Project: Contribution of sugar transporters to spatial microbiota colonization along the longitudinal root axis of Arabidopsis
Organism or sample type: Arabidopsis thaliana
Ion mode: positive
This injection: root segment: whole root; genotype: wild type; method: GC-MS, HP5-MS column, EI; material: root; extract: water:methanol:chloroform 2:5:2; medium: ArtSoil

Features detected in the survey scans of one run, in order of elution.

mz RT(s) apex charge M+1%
680.333 1191 4.1e3 - -
651.152 1191 4.1e3 - -
325.993 1191 4.1e3 - -
427.150 1191 4.0e3 - -
387.153 1191 4.0e3 - -
162.079 1191 4.0e3 - -
337.142 1191 4.0e3 - -
635.278 1191 3.9e3 - -
302.132 1191 3.9e3 - -
384.972 1191 3.8e3 - -
461.961 1191 3.7e3 - -
188.079 1191 3.7e3 - -
503.112 1191 3.7e4 1 54
415.041 1191 1.9e4 - -
400.991 1191 1.8e4 - -
267.005 1191 1.7e4 1 29
326.978 1191 1.3e4 - -
432.093 1191 1.3e4 - -
116.059 1191 1.3e4 - -
296.112 1191 1.0e4 - -
416.041 1191 9.0e3 - -
399.010 1191 8.5e3 - -
577.132 1191 7.6e3 - -
401.990 1191 7.5e3 - -
460.959 1191 7.2e3 - -
433.089 1191 6.9e3 - -
339.046 1191 6.5e3 - -
489.062 1191 6.4e3 - -
475.009 1191 6.3e3 - -
73.332 1191 5.6e3 - -
402.993 1191 5.4e3 - -
578.133 1191 4.8e3 - -
248.991 1191 4.7e3 - -
413.063 1191 4.4e3 - -
66.021 1191 4.1e3 - -
73.375 1191 4.1e3 - -
217.527 1191 4.0e3 - -
579.129 1191 3.7e3 - -
476.010 1191 3.6e3 - -
324.992 1191 1.1e4 - -
265.028 1191 8.8e3 - -
297.107 1191 7.4e3 - -
417.039 1191 5.8e3 - -
458.979 1191 5.5e3 - -
534.979 1191 4.7e3 - -
327.975 1191 4.4e3 - -
197.066 1192 1.2e4 1 20
212.087 1194 4.0e3 - -
284.127 1194 2.1e4 1 25
218.108 1200 3.9e3 - -
117.037 1202 5.5e3 - -
282.054 1213 6.4e3 - -
283.052 1213 4.1e3 - -
267.005 1213 3.7e3 - -
221.086 1214 3.6e4 1 22
295.105 1214 2.0e4 1 33
369.125 1214 1.6e4 1 40
355.072 1214 6.7e3 - -
399.332 1220 4.4e3 1 29
242.098 1224 9.7e3 - -
314.137 1224 7.5e3 - -
450.213 1224 4.3e3 - -
217.096 1225 1.1e4 - -
348.161 1226 4.8e3 1 36
355.108 1226 3.9e3 - -
282.053 1226 3.6e3 - -
185.117 1228 1.2e4 1 13
205.104 1228 1.1e4 - -
103.057 1228 1.0e4 1 14
133.015 1228 6.8e3 - -
245.114 1228 5.0e3 - -
133.046 1228 5.0e3 - -
333.160 1228 4.4e3 1 30
271.119 1228 3.3e4 1 25
204.100 1228 3.3e4 - -
243.123 1228 2.7e4 1 25
331.159 1228 2.1e4 - -
129.071 1228 1.5e4 - -
319.158 1228 1.5e4 1 32
129.037 1228 1.3e4 - -
189.077 1228 8.7e3 1 23
332.162 1228 8.5e3 - -
117.038 1228 7.0e3 1 10
305.142 1228 5.7e3 - -
155.085 1228 5.5e3 1 20
229.110 1228 5.3e3 - -
157.070 1228 4.4e3 - -
143.053 1228 4.3e3 - -
147.174 1228 4.0e3 - -
291.131 1228 4.0e3 - -
435.189 1228 3.7e3 1 45
345.137 1228 3.8e3 - -
204.100 1233 4.0e4 1 22
217.105 1233 2.6e4 1 25
494.226 1233 8.0e3 1 39
169.069 1233 6.5e3 1 18
133.019 1234 4.4e3 - -
117.037 1236 2.3e4 1 9
361.170 1236 1.7e4 1 35
425.384 1236 1.1e4 1 35
129.037 1236 1.1e4 - -
440.407 1236 4.6e3 1 44
217.101 1237 1.5e4 - -
133.015 1237 4.4e3 - -
319.159 1237 5.0e3 - -
209.031 1237 7.5e3 1 16
265.026 1237 6.8e3 - -
341.021 1238 3.8e4 1 34
295.105 1238 2.4e4 1 29
267.004 1238 1.5e4 1 28
415.040 1238 1.4e4 1 38
369.124 1238 1.3e4 1 39
400.990 1238 1.2e4 1 42
399.009 1238 5.7e3 1 38
279.074 1238 5.0e3 - -
460.959 1238 4.7e3 1 36
475.009 1238 4.5e3 1 51
205.054 1238 4.2e3 - -
433.087 1238 4.0e3 - -
577.129 1238 3.8e3 1 57
489.063 1238 3.8e3 1 52
324.992 1238 8.3e3 1 33
339.042 1238 4.5e3 1 38
327.022 1241 3.8e3 - -
327.031 1242 3.8e3 - -
205.100 1244 4.0e3 - -
204.100 1244 1.3e4 - -
361.170 1244 1.1e4 1 34
133.015 1244 4.1e3 - -
361.170 1250 2.2e4 1 29
217.102 1250 2.0e4 - -
133.019 1250 4.2e3 - -
218.109 1251 4.8e3 - -
243.123 1253 4.4e3 - -
361.170 1253 2.0e4 1 35
218.106 1253 4.2e3 - -
312.122 1254 8.2e3 1 29
169.069 1254 6.0e3 - -
271.118 1254 5.1e3 - -
129.071 1254 4.0e3 - -
225.056 1254 4.0e3 1 19
133.015 1254 4.7e3 - -
327.030 1257 4.4e3 - -
169.069 1258 1.1e4 1 17
271.119 1258 9.2e3 - -
243.124 1258 7.6e3 1 25
133.015 1258 6.0e3 - -
450.214 1258 5.7e3 - -
332.165 1258 5.2e3 - -
319.159 1258 5.1e3 - -
331.158 1258 4.7e3 - -
103.057 1258 3.7e3 - -
205.097 1259 7.9e3 - -
277.133 1259 5.6e3 1 30
221.086 1260 2.9e4 1 22
295.105 1260 1.7e4 1 28
369.125 1260 1.2e4 1 40
267.008 1260 4.2e3 - -
327.030 1263 4.5e3 - -
333.167 1264 4.0e3 - -
271.120 1264 1.7e4 1 29
169.070 1264 1.7e4 1 18
243.125 1264 1.2e4 1 25
332.167 1264 1.0e4 - -
191.093 1264 9.5e3 1 17
319.159 1264 6.9e3 1 32
450.214 1264 6.1e3 - -
103.057 1264 5.5e3 1 15
331.159 1264 5.4e3 - -
117.038 1264 5.0e3 - -
73.124 1264 4.4e3 1 9
129.072 1264 9.8e3 - -
74.048 1264 7.8e3 - -
129.038 1264 6.6e3 - -
133.045 1264 3.9e3 - -
133.015 1265 6.1e3 1 18
133.019 1269 5.1e3 - -
363.179 1274 4.2e3 1 33
324.158 1274 5.2e3 1 33
191.091 1277 8.3e3 1 22
103.056 1277 5.6e3 - -
239.093 1278 3.2e4 1 16
179.071 1278 1.0e4 1 15
189.077 1278 8.7e3 1 23
119.049 1278 7.5e3 - -
331.159 1278 7.3e3 - -
133.015 1278 7.1e3 - -
129.038 1278 6.6e3 - -
169.070 1278 6.4e3 - -
137.060 1278 5.5e3 - -
219.105 1278 4.5e3 - -
129.072 1278 9.1e3 - -
319.159 1278 5.7e3 1 35
157.068 1278 3.7e3 - -
133.045 1278 4.3e3 - -
191.003 1279 6.0e3 - -
327.029 1281 6.6e3 1 34
503.111 1281 3.4e4 1 48
341.021 1281 3.3e4 1 31
295.104 1281 1.8e4 1 32
267.004 1281 1.4e4 1 23
415.040 1281 1.1e4 1 42
326.972 1281 8.8e3 1 31
279.073 1281 4.4e3 - -
339.042 1281 3.8e3 1 34
475.010 1281 3.7e3 1 38
369.123 1282 1.1e4 1 38
400.990 1282 9.8e3 1 37
324.991 1282 6.9e3 1 36
399.010 1282 4.5e3 - -
577.130 1282 4.4e3 - -
73.124 1282 4.4e3 1 9
411.403 1283 3.7e3 1 37
405.084 1285 4.0e3 - -
327.026 1286 5.9e3 - -
267.011 1287 3.7e3 - -
297.125 1290 5.4e3 1 24
333.157 1290 3.7e3 1 37
357.139 1290 3.5e4 1 24
79.043 1290 2.5e4 - -
137.060 1290 2.2e4 1 18
361.170 1290 2.1e4 1 30
77.038 1290 1.8e4 - -
105.035 1290 1.4e4 1 14
117.038 1290 1.3e4 1 11
159.051 1290 1.1e4 1 13
331.158 1290 8.9e3 - -
157.068 1290 6.6e3 - -
93.069 1290 5.7e3 - -
220.101 1290 5.5e3 - -
173.064 1290 4.7e3 - -
107.050 1290 4.4e3 - -
229.107 1290 4.3e3 - -
345.143 1290 3.7e3 - -
317.144 1290 3.6e3 - -
189.078 1290 2.7e4 1 20
149.054 1290 1.7e4 - -
148.067 1290 1.6e4 - -
103.057 1290 1.4e4 1 13
91.055 1290 1.4e4 1 14
169.070 1290 1.3e4 1 20
139.076 1290 1.2e4 - -
133.015 1290 1.1e4 1 17
257.118 1290 1.1e4 1 22
243.120 1290 9.8e3 - -
133.047 1290 9.7e3 1 15
271.118 1290 8.3e3 1 25
233.104 1290 7.5e3 - -
89.042 1290 7.2e3 - -
203.092 1290 6.6e3 - -
332.163 1290 5.1e3 - -
155.059 1290 4.1e3 - -
129.072 1290 2.7e4 - -
305.144 1290 1.9e4 - -
129.038 1290 1.7e4 - -
319.158 1290 1.4e4 1 32
143.054 1290 8.3e3 - -
131.039 1290 7.8e3 - -
116.030 1290 4.7e3 - -
81.034 1290 4.0e3 - -
307.144 1290 3.9e3 - -
293.143 1291 5.0e3 - -
433.211 1291 2.5e4 1 40
593.269 1291 1.4e4 1 58
289.130 1291 1.3e4 1 24
318.151 1291 1.2e4 - -
230.116 1291 8.3e3 - -
569.268 1291 7.1e3 1 53
306.147 1291 7.0e3 - -
343.160 1291 6.9e3 - -
683.320 1291 6.7e3 1 53
265.111 1291 5.4e3 - -
523.261 1291 4.6e3 1 52
273.105 1291 3.9e3 - -
199.081 1291 3.6e3 1 22
283.055 1291 4.4e3 - -
327.028 1292 6.0e3 - -
218.105 1293 4.8e3 - -
217.097 1294 1.7e4 - -
267.009 1294 3.9e3 - -
133.018 1294 6.2e3 - -
327.028 1296 6.2e3 - -
327.031 1301 6.4e3 1 36
218.100 1301 3.9e3 - -
217.091 1301 1.6e4 - -
361.170 1301 6.7e3 1 32
327.026 1303 6.8e3 - -
267.009 1303 5.3e3 - -
369.124 1304 1.2e4 1 39
356.073 1304 3.8e3 - -
221.086 1304 2.7e4 1 22
295.105 1304 1.5e4 1 31
331.066 1307 4.1e3 - -
133.018 1307 6.2e3 - -
133.015 1310 1.4e4 - -
155.073 1310 7.4e3 - -
193.086 1310 4.1e3 - -
132.054 1310 3.7e3 - -
309.136 1311 3.1e4 1 26
129.038 1311 2.9e4 1 17
103.057 1311 2.8e4 1 11
149.054 1311 2.2e4 - -
331.159 1311 2.2e4 1 37
319.159 1311 2.1e4 1 33
293.139 1311 1.9e4 - -
232.096 1311 1.8e4 - -
117.038 1311 1.8e4 1 12
234.108 1311 1.7e4 - -
189.077 1311 1.5e4 - -
131.046 1311 1.5e4 - -
229.110 1311 1.4e4 - -
235.115 1311 1.4e4 - -
294.121 1311 1.3e4 - -
245.113 1311 1.3e4 - -
133.051 1311 1.1e4 - -
236.123 1311 1.1e4 - -
157.070 1311 1.0e4 1 19
231.096 1311 9.0e3 - -
143.055 1311 8.1e3 - -
241.108 1311 7.1e3 1 28
81.034 1311 7.1e3 - -
327.158 1311 6.9e3 - -
233.100 1311 6.9e3 - -
257.103 1311 6.8e3 1 26
333.168 1311 6.7e3 - -
89.042 1311 6.5e3 - -
162.069 1311 6.1e3 - -
345.141 1311 5.6e3 - -
295.120 1311 5.6e3 - -
252.118 1311 5.6e3 - -
119.047 1311 5.5e3 - -
115.055 1311 5.3e3 - -
161.063 1311 5.2e3 - -
391.179 1311 5.1e3 - -
227.128 1311 5.0e3 - -
183.052 1311 4.8e3 - -
317.144 1311 4.8e3 - -
301.127 1311 4.4e3 1 26
220.095 1311 4.3e3 - -
153.072 1311 4.1e3 - -
289.127 1311 4.0e3 - -
190.080 1311 3.9e3 - -
109.030 1311 3.9e3 - -
101.040 1311 3.8e3 - -
69.032 1311 3.8e3 - -
323.152 1311 3.8e3 - -
221.088 1311 1.2e4 1 26
203.091 1311 9.1e3 - -
91.055 1311 7.6e3 1 13
105.067 1311 3.8e3 - -
227.180 1311 1.2e4 1 20
407.282 1311 9.1e3 1 32
517.391 1311 3.7e3 1 43
405.266 1311 4.5e3 1 39
343.159 1313 5.3e3 - -
291.129 1313 5.1e3 1 32
147.175 1313 4.4e3 - -
433.212 1313 2.2e4 1 41
230.117 1313 1.5e4 - -
305.145 1313 1.5e4 - -
318.153 1313 8.7e3 - -
265.112 1313 7.6e3 1 28
523.263 1313 7.1e3 1 52
133.047 1313 6.7e3 - -
306.147 1313 6.1e3 - -
231.114 1313 5.8e3 - -
539.257 1313 5.4e3 1 46
593.268 1313 4.2e3 1 56
327.029 1317 7.9e3 - -
133.018 1322 7.1e3 - -
192.997 1322 4.1e3 - -
354.172 1322 1.1e4 - -
218.102 1322 4.3e3 - -
295.106 1322 1.5e4 1 34
342.023 1322 1.0e4 - -
415.041 1322 9.3e3 - -
503.113 1323 2.3e4 1 48
283.053 1323 1.3e4 1 23
267.007 1323 1.2e4 - -
369.125 1323 9.3e3 1 39
326.974 1323 9.0e3 - -
327.034 1323 8.5e3 - -
415.044 1323 8.5e3 - -
400.993 1323 8.2e3 1 40
324.993 1323 7.0e3 1 31
343.029 1323 6.8e3 - -
416.042 1323 4.3e3 - -
399.013 1323 3.7e3 - -
193.001 1323 3.7e3 - -
207.161 1323 3.6e3 - -
327.022 1324 8.5e3 - -
191.093 1324 2.7e4 1 17
129.072 1324 2.6e4 - -
319.161 1324 2.4e4 1 31
331.160 1324 2.1e4 1 35
129.038 1324 1.9e4 - -
149.055 1324 1.7e4 - -
103.058 1324 1.6e4 1 11
117.038 1324 1.5e4 1 11
133.015 1324 1.4e4 - -
